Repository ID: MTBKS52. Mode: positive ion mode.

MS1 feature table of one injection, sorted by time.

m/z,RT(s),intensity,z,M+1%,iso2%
646.628,1011,5.2e1,-,-,-
649.645,1011,4.0e1,-,-,-
678.689,1011,3.4e1,-,-,-
525.525,1011,2.1e1,-,-,-
533.491,1011,2.0e1,-,-,-
147.936,1011,1.3e1,-,-,-
577.554,1011,4.0e1,-,-,-
574.538,1011,3.8e1,-,-,-
537.169,1011,3.5e1,-,-,-
699.626,1011,3.0e1,-,-,-
696.655,1011,3.0e1,-,-,-
627.557,1011,2.5e1,-,-,-
559.489,1011,2.1e1,-,-,-
440.352,1011,2.1e1,-,-,-
489.339,1011,2.0e1,-,-,-
577.389,1011,1.3e1,-,-,-
538.532,1012,4.9e1,-,-,-
660.631,1012,4.6e1,-,-,-
591.570,1012,3.7e1,-,-,-
429.320,1012,2.8e1,-,-,-
558.499,1012,2.4e1,-,-,-
709.659,1012,2.2e1,-,-,-
582.589,1012,5.3e1,-,-,-
638.650,1012,4.7e1,-,-,-
631.587,1012,4.5e1,-,-,-
401.293,1012,4.4e1,-,-,-
657.609,1012,2.9e1,-,-,-
573.517,1012,2.8e1,-,-,-
522.514,1012,2.6e1,-,-,-
713.641,1012,1.7e1,-,-,-
516.460,1012,1.1e1,-,-,-
616.579,1013,5.4e1,-,-,-
577.542,1013,3.5e1,-,-,-
556.581,1013,2.9e1,-,-,-
371.289,1013,2.8e1,-,-,-
685.436,1013,2.5e1,-,-,-
717.704,1013,2.1e1,-,-,-
542.573,1013,2.1e1,-,-,-
497.482,1013,1.9e1,-,-,-
136.022,1013,1.7e1,-,-,-
335.284,1013,1.3e1,-,-,-
236.989,1013,1.2e1,-,-,-
499.395,1013,1.1e1,-,-,-
552.548,1013,5.5e1,-,-,-
690.684,1013,4.4e1,-,-,-
687.642,1013,3.8e1,-,-,-
759.669,1013,1.8e1,-,-,-
607.593,1014,4.7e1,-,-,-
672.629,1014,4.5e1,-,-,-
642.603,1014,4.0e1,-,-,-
629.570,1014,3.9e1,-,-,-
526.540,1014,3.2e1,1,50,-
530.455,1014,2.1e1,-,-,-
708.495,1014,1.8e1,-,-,-
540.435,1014,1.3e1,-,-,-
465.418,1014,1.1e1,-,-,-
581.579,1014,4.8e1,-,-,-
674.647,1014,4.7e1,-,-,-
649.626,1014,4.7e1,-,-,-
645.606,1014,4.1e1,-,-,-
601.540,1014,3.5e1,-,-,-
517.444,1014,2.3e1,-,-,-
518.472,1014,1.8e1,-,-,-
664.480,1014,1.3e1,-,-,-
557.592,1014,1.1e1,-,-,-
149.935,1014,1.0e1,-,-,-
646.614,1015,5.8e1,-,-,-
429.246,1015,1.1e1,-,-,-
605.573,1015,5.2e1,-,-,-
660.642,1015,4.7e1,-,-,-
663.656,1015,4.1e1,-,-,-
686.644,1015,3.9e1,-,-,-
567.568,1015,3.7e1,-,-,-
661.636,1015,3.6e1,-,-,-
457.342,1015,1.4e1,-,-,-
675.515,1015,1.3e1,-,-,-
603.550,1016,3.8e1,-,-,-
565.549,1016,3.8e1,-,-,-
637.650,1016,3.2e1,-,-,-
392.301,1016,3.1e1,-,-,-
217.109,1016,3.1e1,-,-,-
503.446,1016,1.4e1,-,-,-
624.633,1016,5.4e1,-,-,-
578.567,1016,5.3e1,-,-,-
582.598,1016,5.0e1,-,-,-
616.569,1016,4.9e1,-,-,-
617.574,1016,3.9e1,-,-,-
673.632,1016,3.9e1,-,-,-
643.576,1016,3.8e1,-,-,-
587.524,1016,3.5e1,-,-,-
716.691,1016,2.6e1,-,-,-
569.586,1016,2.6e1,-,-,-
584.614,1016,2.3e1,-,-,-
509.479,1016,1.7e1,-,-,-
124.090,1016,1.2e1,-,-,-
675.650,1017,4.0e1,-,-,-
670.634,1017,3.6e1,-,-,-
669.620,1017,3.5e1,-,-,-
414.270,1017,2.8e1,-,-,-
539.537,1017,2.5e1,-,-,-
443.339,1017,2.5e1,-,-,-
750.541,1017,2.3e1,-,-,-
633.612,1017,4.5e1,-,-,-
579.570,1017,4.3e1,-,-,-
769.490,1017,4.2e1,-,-,-
694.689,1017,4.0e1,-,-,-
563.529,1017,3.2e1,-,-,-
718.708,1017,2.4e1,-,-,-
482.470,1017,1.6e1,-,-,-
484.488,1017,1.5e1,-,-,-
604.578,1018,5.5e1,-,-,-
931.512,1018,4.7e1,-,-,-
559.502,1018,2.6e1,-,-,-
561.517,1018,2.2e1,-,-,-
645.606,1018,3.5e1,-,-,-
891.487,1019,2.7e1,-,-,-
533.485,1019,2.2e1,-,-,-
532.487,1019,2.1e1,-,-,-
112.089,1019,1.8e1,-,-,-
522.510,1019,3.0e1,-,-,-
512.518,1019,2.5e1,-,-,-
489.347,1019,2.2e1,-,-,-
170.100,1019,1.6e1,-,-,-
240.237,1020,1.5e1,-,-,-
689.695,1020,1.3e1,-,-,-
1898.151,1020,3.9e1,-,-,-
698.657,1021,3.8e1,-,-,-
571.486,1021,2.5e1,-,-,-
211.174,1021,2.0e1,-,-,-
982.649,1021,4.9e1,-,-,-
565.557,1021,3.6e1,-,-,-
998.646,1021,3.2e1,-,-,-
619.443,1021,2.4e1,-,-,-
1024.669,1022,5.3e1,1,69,-
910.497,1022,5.1e1,-,-,-
489.359,1022,3.8e1,-,-,-
563.539,1022,3.5e1,-,-,-
487.364,1022,2.9e1,-,-,-
535.497,1022,2.3e1,-,-,-
999.617,1022,1.9e1,-,-,-
1899.178,1022,1.9e1,-,-,-
568.575,1022,5.6e1,-,-,-
524.515,1022,5.1e1,-,-,-
995.525,1022,3.9e1,-,-,-
575.527,1022,3.7e1,-,-,-
520.486,1022,3.1e1,-,-,-
1021.646,1022,2.4e1,-,-,-
907.489,1022,2.4e1,-,-,-
506.465,1022,2.4e1,-,-,-
496.485,1022,2.4e1,-,-,-
1005.591,1022,1.9e1,-,-,-
990.575,1022,1.6e1,-,-,-
605.578,1023,5.4e1,-,-,-
562.534,1023,5.2e1,-,-,-
602.568,1023,4.8e1,-,-,-
949.511,1023,4.8e1,-,-,-
670.622,1023,4.1e1,-,-,-
631.599,1023,4.1e1,-,-,-
950.529,1023,4.1e1,-,-,-
927.509,1023,4.0e1,-,-,-
708.699,1023,3.9e1,-,-,-
357.270,1023,3.3e1,-,-,-
508.480,1023,2.7e1,-,-,-
1008.568,1023,2.7e1,-,-,-
494.477,1023,2.5e1,-,-,-
1022.676,1023,2.5e1,-,-,-
983.642,1023,2.4e1,-,-,-
738.689,1023,2.3e1,-,-,-
514.539,1023,1.6e1,-,-,-
526.419,1023,1.4e1,-,-,-
619.605,1023,5.3e1,-,-,-
1066.578,1023,4.3e1,-,-,-
682.652,1023,4.2e1,-,-,-
391.287,1023,3.8e1,-,-,-
744.713,1023,3.4e1,-,-,-
716.693,1023,3.0e1,-,-,-
539.537,1023,3.0e1,-,-,-
599.517,1023,2.8e1,-,-,-
973.567,1023,2.7e1,-,-,-
917.496,1023,2.3e1,-,-,-
393.304,1023,2.3e1,-,-,-
335.284,1023,2.2e1,-,-,-
674.646,1024,5.7e1,-,-,-
909.476,1024,4.3e1,-,-,-
869.450,1024,4.1e1,1,54,-
561.514,1024,4.1e1,-,-,-
567.571,1024,4.1e1,-,-,-
706.702,1024,4.0e1,-,-,-
522.503,1024,3.8e1,-,-,-
547.501,1024,3.3e1,-,-,-
445.327,1024,3.2e1,-,-,-
537.522,1024,3.2e1,-,-,-
849.508,1024,3.2e1,-,-,-
930.569,1024,2.7e1,-,-,-
714.692,1024,2.3e1,-,-,-
498.503,1024,2.2e1,-,-,-
882.517,1024,2.0e1,-,-,-
505.451,1024,1.7e1,-,-,-
916.461,1024,5.4e1,-,-,-
554.569,1024,5.3e1,-,-,-
615.541,1024,5.3e1,-,-,-
659.620,1024,5.2e1,-,-,-
887.472,1024,5.2e1,-,-,-
623.620,1024,5.1e1,-,-,-
688.675,1024,4.7e1,-,-,-
589.541,1024,3.9e1,-,-,-
575.539,1024,3.5e1,-,-,-
532.473,1024,3.3e1,-,-,-
1001.517,1024,2.8e1,-,-,-
489.347,1024,2.7e1,-,-,-
657.617,1025,3.9e1,-,-,-
443.337,1025,3.8e1,-,-,-
523.498,1025,3.1e1,-,-,-
313.238,1025,2.9e1,-,-,-
921.454,1025,2.7e1,-,-,-
509.487,1025,2.5e1,-,-,-
868.446,1025,1.9e1,-,-,-
1003.572,1025,1.8e1,-,-,-
526.436,1025,1.8e1,-,-,-
587.526,1025,4.3e1,-,-,-
694.705,1025,4.2e1,-,-,-
413.267,1025,3.9e1,-,-,-
684.643,1025,3.8e1,-,-,-
967.549,1025,3.7e1,-,-,-
712.657,1025,3.7e1,-,-,-
710.657,1025,3.3e1,-,-,-
611.635,1025,3.2e1,-,-,-
541.549,1025,2.6e1,-,-,-
533.368,1025,2.6e1,-,-,-
758.722,1025,2.3e1,-,-,-
514.528,1025,2.3e1,-,-,-
787.381,1025,2.0e1,-,-,-
644.611,1026,5.8e1,-,-,-
647.617,1026,5.5e1,-,-,-
588.549,1026,5.3e1,-,-,-
574.541,1026,5.1e1,-,-,-
553.558,1026,4.0e1,-,-,-
709.676,1026,3.1e1,-,-,-
1127.495,1026,2.7e1,-,-,-
368.394,1026,2.7e1,-,-,-
399.313,1026,2.6e1,-,-,-
579.567,1026,5.5e1,-,-,-
548.517,1026,5.5e1,-,-,-
595.601,1026,5.1e1,-,-,-
565.547,1026,4.7e1,-,-,-
628.574,1026,4.5e1,-,-,-
526.530,1026,4.2e1,-,-,-
535.506,1026,3.2e1,-,-,-
429.323,1026,3.0e1,-,-,-
406.331,1026,2.9e1,-,-,-
619.449,1026,2.3e1,-,-,-
570.473,1026,2.3e1,-,-,-
711.672,1026,2.0e1,-,-,-
554.560,1027,5.8e1,-,-,-
629.572,1027,4.7e1,-,-,-
553.548,1027,4.0e1,-,-,-
385.303,1027,3.3e1,-,-,-
598.622,1027,3.1e1,-,-,-
512.521,1027,3.0e1,-,-,-
910.487,1027,2.6e1,-,-,-
505.456,1027,2.2e1,-,-,-
652.671,1027,5.4e1,-,-,-
718.713,1027,4.4e1,-,-,-
586.523,1027,4.3e1,-,-,-
656.607,1027,4.1e1,-,-,-
641.581,1027,3.2e1,-,-,-
556.582,1027,3.0e1,-,-,-
916.485,1027,2.7e1,-,-,-
778.750,1027,2.0e1,-,-,-
112.088,1027,1.3e1,-,-,-
633.611,1028,5.8e1,-,-,-
623.630,1028,5.3e1,-,-,-
413.278,1028,4.9e1,-,-,-
567.561,1028,4.9e1,-,-,-
581.575,1028,4.8e1,-,-,-
774.747,1028,1.8e1,-,-,-
617.576,1028,5.4e1,-,-,-
703.674,1028,3.8e1,-,-,-
217.110,1028,3.2e1,-,-,-
406.337,1028,3.1e1,-,-,-
910.501,1028,2.8e1,-,-,-
514.535,1028,2.4e1,-,-,-
511.510,1028,2.0e1,-,-,-
801.549,1029,4.1e1,1,60,-
102.129,1029,3.0e1,-,-,-
504.451,1029,2.4e1,-,-,-
543.449,1029,2.3e1,-,-,-
927.499,1029,2.1e1,-,-,-
691.685,1029,4.3e1,-,-,-
589.556,1029,3.8e1,-,-,-
399.322,1029,2.8e1,-,-,-
597.517,1029,2.8e1,-,-,-
380.342,1029,1.8e1,-,-,-
357.266,1030,4.8e1,-,-,-
631.590,1030,4.8e1,-,-,-
708.721,1030,3.6e1,-,-,-
575.534,1030,3.5e1,-,-,-
102.093,1030,2.3e1,-,-,-
562.533,1030,5.3e1,-,-,-
737.563,1030,4.8e1,-,-,-
844.638,1030,3.4e1,-,-,-
102.132,1030,3.2e1,-,-,-
583.606,1030,3.2e1,-,-,-
525.512,1030,3.1e1,-,-,-
473.346,1030,2.7e1,-,-,-
558.504,1030,2.3e1,-,-,-
273.173,1030,2.2e1,-,-,-
105.958,1030,1.2e1,-,-,-
736.550,1031,5.8e1,-,-,-
661.637,1031,4.9e1,-,-,-
706.504,1031,3.6e1,-,-,-
533.493,1031,2.5e1,-,-,-
726.705,1031,2.3e1,-,-,-
628.577,1031,4.5e1,-,-,-
549.512,1031,4.3e1,-,-,-
487.365,1031,4.2e1,-,-,-
767.529,1031,3.9e1,-,-,-
532.484,1031,3.7e1,-,-,-
521.478,1031,3.4e1,-,-,-
641.575,1031,2.8e1,-,-,-
498.504,1031,2.6e1,-,-,-
519.455,1031,2.3e1,-,-,-
602.567,1032,5.6e1,-,-,-
753.547,1032,5.5e1,-,-,-
600.546,1032,5.0e1,-,-,-
419.319,1032,4.4e1,-,-,-
523.498,1032,3.4e1,-,-,-
547.507,1032,3.3e1,-,-,-
570.596,1032,3.1e1,-,-,-
665.684,1032,4.9e1,-,-,-
680.689,1032,4.8e1,-,-,-
534.503,1032,4.0e1,-,-,-
510.491,1032,3.6e1,-,-,-
421.335,1032,3.0e1,-,-,-
706.733,1032,2.9e1,-,-,-
331.212,1032,2.0e1,-,-,-
581.585,1033,5.4e1,-,-,-
682.636,1033,3.9e1,-,-,-
627.562,1033,3.0e1,-,-,-
217.105,1033,2.8e1,-,-,-
501.405,1033,2.4e1,-,-,-
473.352,1033,2.3e1,-,-,-
556.455,1033,2.0e1,-,-,-
394.354,1033,1.5e1,-,-,-
601.540,1034,5.0e1,-,-,-
704.691,1034,5.0e1,-,-,-
716.708,1034,3.7e1,1,66,-
556.584,1034,3.0e1,-,-,-
728.691,1034,2.9e1,-,-,-
493.453,1034,1.7e1,-,-,-
633.602,1034,5.5e1,-,-,-
700.659,1034,4.2e1,-,-,-
146.982,1034,3.9e1,-,-,-
570.474,1034,3.3e1,-,-,-
669.624,1034,3.1e1,-,-,-
706.519,1034,3.1e1,-,-,-
732.718,1034,2.7e1,-,-,-
738.690,1034,2.5e1,-,-,-
699.233,1034,1.6e1,-,-,-
561.521,1035,4.4e1,-,-,-
673.639,1035,4.4e1,-,-,-
687.647,1035,4.3e1,-,-,-
487.374,1035,3.6e1,-,-,-
585.506,1035,3.3e1,-,-,-
698.219,1035,3.1e1,-,-,-
521.492,1035,3.1e1,-,-,-
827.420,1035,2.7e1,-,-,-
577.414,1035,2.2e1,-,-,-
407.338,1035,1.6e1,-,-,-
702.689,1035,3.8e1,-,-,-
720.729,1035,3.5e1,-,-,-
888.513,1035,2.4e1,-,-,-
684.201,1035,2.1e1,-,-,-
341.272,1035,1.9e1,-,-,-
149.939,1035,1.6e1,-,-,-
624.642,1036,5.6e1,-,-,-
616.579,1036,5.4e1,-,-,-
562.528,1036,5.1e1,-,-,-
556.575,1036,3.1e1,-,-,-
496.491,1036,3.1e1,-,-,-
273.178,1036,2.5e1,-,-,-
507.471,1036,2.2e1,-,-,-
421.345,1036,2.1e1,-,-,-
658.476,1036,1.8e1,-,-,-
642.585,1036,5.4e1,-,-,-
575.530,1036,4.0e1,-,-,-
640.673,1036,2.9e1,-,-,-
744.739,1036,2.8e1,-,-,-
627.552,1036,2.6e1,-,-,-
371.288,1036,2.3e1,-,-,-
542.576,1036,1.7e1,-,-,-
535.501,1037,3.5e1,-,-,-
546.505,1037,3.4e1,-,-,-
313.239,1037,3.4e1,-,-,-
429.321,1037,3.3e1,-,-,-
544.486,1037,2.8e1,-,-,-
766.553,1037,2.6e1,-,-,-
527.445,1037,2.4e1,-,-,-
533.491,1037,2.1e1,-,-,-
584.620,1037,2.1e1,-,-,-
